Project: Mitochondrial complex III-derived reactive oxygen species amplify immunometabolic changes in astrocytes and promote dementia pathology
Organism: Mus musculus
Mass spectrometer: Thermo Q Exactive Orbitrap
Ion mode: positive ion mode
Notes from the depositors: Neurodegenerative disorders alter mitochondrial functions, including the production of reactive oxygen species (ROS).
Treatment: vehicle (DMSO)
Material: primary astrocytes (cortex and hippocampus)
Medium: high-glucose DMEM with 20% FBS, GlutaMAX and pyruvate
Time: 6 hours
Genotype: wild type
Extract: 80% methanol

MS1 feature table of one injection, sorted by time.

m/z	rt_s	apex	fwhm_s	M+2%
220.119	39	1.6e5	13	-
202.108	39	1.5e5	20	-
181.108	39	1.3e5	20	-
206.103	39	1.2e5	20	-
208.119	39	1.1e5	13	-
123.066	39	1.1e5	28	-
194.103	39	1.0e5	20	-
192.124	39	9.0e4	24	-
232.119	39	8.9e4	20	-
197.103	39	8.5e4	20	-
204.124	39	8.0e4	28	-
216.124	39	7.8e4	20	-
174.077	39	7.3e4	8	-
195.087	39	7.3e4	28	-
218.103	39	7.2e4	18	-
188.093	39	7.2e4	26	-
259.130	39	7.1e4	15	-
229.119	39	7.0e4	20	-
223.119	39	6.4e4	18	-
234.134	39	6.4e4	24	-
178.097	39	6.2e4	29	-
236.114	39	5.8e4	20	-
243.135	39	5.7e4	7	-
222.135	39	5.7e4	12	-
187.097	39	5.2e4	30	-
172.108	39	5.1e4	24	-
215.103	39	4.9e4	29	-
238.129	39	4.1e4	21	-
185.103	39	3.8e4	26	-
225.134	39	3.7e4	26	-
82.945	61	4.3e4	65	-
128.953	87	1.4e5	65	-
96.922	88	3.6e4	65	-
164.017	91	3.7e4	52	-
80.948	95	1.2e5	66	-
206.027	95	4.4e4	38	-
144.927	95	3.6e4	64	-
159.076	98	1.5e5	49	-
361.273	101	1.5e5	10	-
385.273	101	7.1e4	5	-
518.368	101	5.0e4	5	-
224.088	101	3.6e4	49	-
654.331	103	1.9e5	14	-
862.557	103	1.2e5	12	-
864.574	103	1.2e5	9	-
860.542	103	9.4e4	12	-
339.289	103	8.6e4	10	-
674.461	103	8.1e4	7	-
658.539	103	6.4e4	5	-
890.584	103	5.8e4	6	-
89.728	103	5.5e4	11	-
634.539	103	4.6e4	10	-
637.303	103	3.8e4	9	-
492.323	104	2.7e5	10	-
149.023	104	2.7e5	11	-
660.555	104	2.1e5	7	-
190.050	104	2.0e5	10	-
531.407	104	1.9e5	6	-
449.337	104	1.6e5	8	-
387.289	104	1.1e5	7	-
708.510	104	1.1e5	7	-
888.567	104	1.1e5	20	-
538.518	104	1.1e5	7	-
828.549	104	9.7e4	10	-
886.555	104	8.6e4	16	-
436.342	104	8.5e4	11	-
695.357	104	8.3e4	7	-
87.174	104	8.2e4	11	-
772.525	104	7.5e4	12	-
371.100	104	7.2e4	8	-
475.297	104	6.8e4	6	-
881.585	104	6.3e4	8	-
194.084	104	5.9e4	9	-
610.183	104	5.7e4	9	-
758.220	105	2.4e5	10	-
759.221	105	2.0e5	11	29
816.587	105	1.8e5	8	-
781.591	105	1.7e5	18	-
868.650	105	1.6e5	6	-
84.731	105	1.1e5	8	-
536.165	105	9.5e4	6	-
279.158	105	9.4e4	5	-
450.340	105	8.4e4	6	-
92.507	105	8.1e4	7	-
788.518	105	7.7e4	8	-
860.613	106	4.2e5	13	-
773.587	106	3.6e5	13	-
882.599	106	3.1e5	10	-
854.567	106	3.0e5	10	-
884.614	106	2.9e5	12	-
716.521	106	2.0e5	14	-
92.956	106	1.3e5	11	-
84.395	106	1.3e5	11	-
87.510	106	1.2e5	6	-
614.483	106	1.2e5	10	-
90.063	106	1.1e5	7	-
658.509	106	1.1e5	10	-
463.130	106	7.6e4	12	-
92.843	106	7.4e4	7	-
192.864	106	7.3e4	15	-
82.950	106	4.8e4	10	-
591.403	106	4.4e4	8	-
89.953	107	4.2e5	12	-
820.582	107	4.0e5	10	-
87.062	107	3.9e5	13	-
778.536	107	3.6e5	12	-
86.949	107	3.2e5	13	-
824.613	107	3.1e5	14	-
862.630	107	3.0e5	10	-
90.177	107	2.9e5	14	-
87.399	107	2.7e5	13	-
89.617	107	2.7e5	12	-
184.073	107	2.3e5	19	-
771.569	107	2.1e5	11	-
482.404	107	2.0e5	9	-
662.570	107	1.9e5	19	-
438.378	107	1.8e5	15	-
886.628	107	1.7e5	8	-
738.540	107	1.7e5	10	-
570.457	107	1.7e5	15	-
866.636	107	1.7e5	15	-
87.061	107	1.6e5	12	-
89.951	107	1.6e5	12	-
880.582	107	1.6e5	7	-
92.732	107	1.6e5	11	-
89.729	107	1.3e5	11	-
86.727	107	1.3e5	10	-
87.175	107	1.3e5	11	-
542.426	107	1.2e5	9	-
762.505	107	1.2e5	11	-
674.504	107	1.2e5	8	-
818.566	107	1.2e5	13	-
723.512	107	1.1e5	13	-
89.616	107	1.0e5	13	-
90.175	107	1.0e5	14	-
81.503	107	9.8e4	14	-
81.169	107	9.0e4	6	-
85.393	107	8.6e4	7	-
196.008	107	8.6e4	8	-
87.397	107	8.6e4	14	-
83.392	107	8.2e4	14	-
88.288	107	7.3e4	6	-
83.391	107	4.9e4	11	-
412.389	107	4.9e4	9	-
87.286	107	4.7e4	7	-
93.067	107	4.6e4	8	-
190.271	107	4.4e4	13	-
88.284	107	4.4e4	11	-
692.558	107	4.0e4	9	-
87.836	107	3.9e4	10	-
80.501	107	3.9e4	7	-
85.169	107	3.5e4	10	-
399.250	109	4.1e5	14	-
728.521	109	3.8e5	15	-
627.533	109	3.4e5	15	-
822.635	109	3.1e5	11	-
84.284	109	3.0e5	13	-
81.505	109	2.5e5	15	-
702.539	109	2.4e5	12	-
84.618	109	2.4e5	15	-
81.392	109	2.3e5	14	-
625.518	109	2.0e5	15	-
526.431	109	2.0e5	13	-
876.557	109	1.8e5	14	-
840.621	109	1.7e5	17	-
738.505	109	1.5e5	14	-
498.399	109	1.4e5	11	-
742.573	109	1.4e5	5	-
78.503	109	1.3e5	14	-
842.585	109	1.3e5	7	-
728.557	109	1.3e5	21	-
772.618	109	1.2e5	14	-
81.729	109	1.2e5	6	-
512.415	109	1.1e5	10	-
84.283	109	1.1e5	13	-
817.591	109	1.0e5	11	-
78.172	109	1.0e5	17	-
480.156	109	9.8e4	12	-
140.011	109	9.6e4	13	-
87.622	109	9.5e4	6	-
380.336	109	8.8e4	14	-
85.169	109	8.3e4	11	-
186.592	109	4.2e4	13	-
736.526	109	4.2e4	7	-
801.617	109	4.1e4	7	-
902.573	110	4.2e5	14	-
89.840	110	3.4e5	12	-
81.617	110	2.9e5	18	-
716.557	110	2.7e5	15	-
170.117	110	2.3e5	17	-
188.128	110	1.8e5	17	-
740.555	110	1.4e5	15	-
814.555	110	1.4e5	21	-
424.363	110	1.4e5	6	-
468.389	110	1.2e5	8	-
528.410	110	1.1e5	8	-
690.505	110	1.1e5	14	-
586.451	110	1.1e5	9	-
500.379	110	1.1e5	9	-
78.502	110	5.7e4	14	-
